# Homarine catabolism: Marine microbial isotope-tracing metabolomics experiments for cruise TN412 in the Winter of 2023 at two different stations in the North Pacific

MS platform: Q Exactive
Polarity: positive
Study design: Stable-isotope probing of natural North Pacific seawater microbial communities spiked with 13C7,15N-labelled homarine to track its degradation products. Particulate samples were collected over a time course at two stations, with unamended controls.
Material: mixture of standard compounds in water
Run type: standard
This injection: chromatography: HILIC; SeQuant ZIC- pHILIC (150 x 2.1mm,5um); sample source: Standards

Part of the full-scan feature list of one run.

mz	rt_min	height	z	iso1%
114.067	2.54	2.5e5	-	-
123.041	2.54	2.4e5	-	-
87.056	2.54	2.3e5	-	-
380.875	2.54	2.2e5	-	-
138.066	2.54	2.1e5	-	-
232.120	2.54	1.9e5	-	-
195.006	2.54	1.9e5	-	-
99.092	2.54	1.9e5	-	-
108.056	2.54	1.9e5	-	-
117.102	2.54	1.8e5	-	-
195.124	2.54	1.8e5	-	-
111.056	2.54	1.7e5	-	-
188.093	2.54	1.6e5	-	-
380.901	2.54	1.6e5	-	-
144.077	2.54	1.5e5	-	-
216.988	2.54	1.3e5	-	-
464.883	2.54	1.3e5	-	-
216.124	2.54	1.3e5	-	-
94.046	2.54	1.2e5	-	-
236.114	2.54	1.2e5	-	-
195.088	2.54	1.2e5	-	-
69.045	2.54	1.1e5	-	-
526.884	2.54	1.0e5	-	-
204.087	2.54	1.0e5	-	-
157.097	2.54	1.0e5	-	-
233.114	2.54	1.0e5	-	-
424.864	2.54	9.6e4	-	-
135.067	2.54	9.6e4	-	-
100.040	2.54	9.3e4	-	-
96.081	2.54	9.1e4	-	-
186.944	2.54	8.9e4	-	-
141.102	2.54	8.7e4	-	-
141.114	2.54	8.6e4	-	-
112.051	2.54	8.1e4	-	-
632.848	2.54	8.1e4	-	-
139.018	2.54	7.2e4	-	-
279.159	2.54	6.9e4	-	-
230.140	2.54	6.4e4	-	-
123.056	2.54	6.2e4	-	-
235.921	2.54	6.1e4	-	-
610.865	2.54	5.9e4	-	-
570.847	2.54	5.8e4	-	-
91.051	2.54	5.7e4	-	-
716.830	2.54	5.2e4	-	-
239.149	2.54	5.0e4	-	-
245.151	2.54	4.9e4	-	-
234.185	2.54	4.5e4	-	-
68.050	2.54	4.4e4	-	-
96.056	2.54	4.3e4	-	-
292.876	2.54	4.3e4	-	-
248.150	2.54	4.2e4	-	-
164.067	2.54	3.9e4	-	-
118.123	2.54	3.7e4	-	-
72.081	2.56	2.5e5	-	-
324.077	2.57	9.3e4	-	-
79.022	2.57	6.4e4	-	-
112.062	2.57	5.3e4	-	-
112.050	2.57	3.7e4	-	-
112.421	2.57	3.2e4	-	-
112.175	2.57	3.1e4	-	-
149.027	2.57	3.0e4	-	-
257.267	2.57	2.9e4	-	-
219.048	2.57	2.8e4	-	-
62.061	2.59	7.8e4	-	-
212.074	2.60	7.0e4	-	-
142.086	2.62	2.8e4	-	-
128.107	2.65	5.6e4	-	-
369.135	2.65	2.6e4	-	-
228.069	2.66	6.0e4	-	-
161.096	2.66	5.9e4	-	-
340.963	2.66	3.1e4	-	-
72.081	2.68	2.0e5	-	-
112.050	2.68	3.8e4	-	-
112.024	2.68	3.5e4	-	-
105.045	2.70	3.5e4	-	-
256.166	2.70	2.7e4	-	-
112.421	2.71	4.1e4	-	-
216.095	2.71	4.0e4	-	-
400.916	2.71	3.3e4	-	-
122.097	2.73	3.2e4	-	-
286.213	2.73	3.1e4	-	-
312.041	2.73	2.8e4	-	-
226.053	2.73	2.7e4	-	-
135.102	2.74	3.2e4	-	-
136.087	2.76	7.9e4	-	-
151.098	2.76	7.7e4	-	-
149.082	2.76	5.2e4	-	-
152.082	2.76	4.0e4	-	-
108.056	2.76	3.5e4	-	-
164.136	2.77	3.7e4	-	-
108.081	2.77	3.0e4	-	-
144.077	2.77	2.8e4	-	-
239.149	2.77	2.5e4	-	-
72.081	2.79	2.1e5	-	-
96.081	2.79	9.7e4	-	-
89.080	2.79	2.5e4	-	-
265.080	2.80	1.2e5	-	-
112.175	2.80	6.3e4	-	-
355.935	2.80	4.9e4	-	-
192.087	2.80	4.6e4	-	-
134.081	2.80	3.3e4	-	-
133.139	2.80	2.5e4	-	-
353.936	2.82	6.7e4	-	-
393.026	2.82	6.6e4	-	-
455.027	2.82	4.7e4	-	-
243.098	2.83	8.3e4	-	-
102.128	2.83	3.4e4	-	-
112.201	2.83	3.2e4	-	-
327.054	2.85	1.7e5	-	-
128.054	2.85	4.0e4	-	-
199.170	2.85	3.5e4	-	-
105.045	2.85	3.2e4	-	-
98.985	2.85	3.0e4	-	-
239.149	2.85	2.6e4	-	-
424.264	2.85	2.5e4	-	-
226.180	2.87	2.8e4	-	-
150.027	2.87	2.7e4	-	-
97.040	2.88	4.5e4	-	-
133.086	2.90	2.7e4	-	-
384.359	2.90	2.7e4	-	-
126.092	2.91	3.9e4	-	-
405.200	2.91	3.8e4	-	-
81.034	2.91	3.7e4	-	-
328.058	2.91	3.1e4	-	-
310.311	2.91	2.8e4	-	-
101.071	2.93	1.6e5	-	-
236.149	2.93	1.2e5	-	-
288.065	2.93	5.7e4	-	-
137.082	2.93	4.7e4	-	-
223.097	2.93	3.3e4	-	-
89.080	2.96	2.9e4	-	-
88.051	2.96	2.6e4	-	-
371.044	2.97	3.0e4	-	-
108.081	2.97	2.7e4	-	-
338.056	2.99	4.5e4	-	-
239.148	2.99	2.7e4	-	-
235.055	3.00	1.5e5	-	-
114.128	3.00	3.2e4	-	-
89.060	3.00	2.9e4	-	-
104.037	3.02	2.5e4	-	-
64.017	3.04	2.0e5	-	-
217.006	3.04	1.1e5	-	-
228.232	3.04	3.9e4	-	-
436.342	3.04	3.1e4	-	-
282.978	3.07	4.0e4	-	-
335.979	3.07	3.7e4	-	-
99.045	3.07	3.4e4	-	-
256.166	3.07	3.3e4	-	-
241.060	3.07	2.9e4	-	-
97.077	3.08	1.9e5	-	-
110.072	3.08	1.9e5	-	-
84.056	3.08	1.7e5	-	-
87.092	3.08	1.5e5	-	-
136.087	3.08	1.1e5	-	-
151.097	3.08	9.1e4	-	-
154.098	3.08	9.1e4	-	-
117.066	3.08	9.0e4	-	-
102.067	3.08	9.0e4	-	-
166.098	3.08	8.3e4	-	-
167.093	3.08	8.2e4	-	-
128.082	3.08	7.9e4	-	-
114.067	3.08	5.2e4	-	-
343.296	3.08	4.9e4	-	-
100.040	3.08	3.8e4	-	-
189.011	3.10	5.9e4	-	-
105.045	3.10	3.2e4	-	-
195.088	3.10	2.8e4	-	-
355.935	3.10	2.5e4	-	-
85.077	3.11	2.6e5	-	-
103.087	3.11	1.6e5	-	-
171.001	3.11	6.7e4	-	-
336.326	3.11	5.3e4	-	-
340.349	3.11	3.1e4	-	-
112.051	3.13	4.4e4	-	-
474.201	3.13	3.9e4	-	-
288.290	3.13	2.8e4	-	-
113.110	3.14	2.0e5	-	-
436.342	3.14	2.6e4	-	-
163.076	3.16	2.8e4	-	-
239.148	3.16	2.6e4	-	-
122.071	3.17	2.0e5	-	-
137.082	3.17	1.2e5	-	-
212.074	3.17	6.4e4	-	-
105.045	3.17	3.8e4	-	-
215.077	3.17	2.8e4	-	-
65.027	3.17	2.7e4	-	-
358.919	3.19	3.9e4	-	-
238.069	3.19	3.5e4	-	-
122.097	3.20	2.6e4	-	-
180.138	3.22	7.1e4	-	-
378.997	3.22	2.7e4	-	-
164.137	3.23	2.9e4	-	-
135.102	3.23	2.7e4	-	-
112.050	3.23	2.6e4	-	-
228.196	3.25	6.1e4	-	-
84.064	3.25	5.0e4	-	-
312.041	3.25	3.8e4	-	-
112.200	3.25	3.7e4	-	-
632.849	3.25	3.1e4	-	-
318.028	3.25	3.0e4	-	-
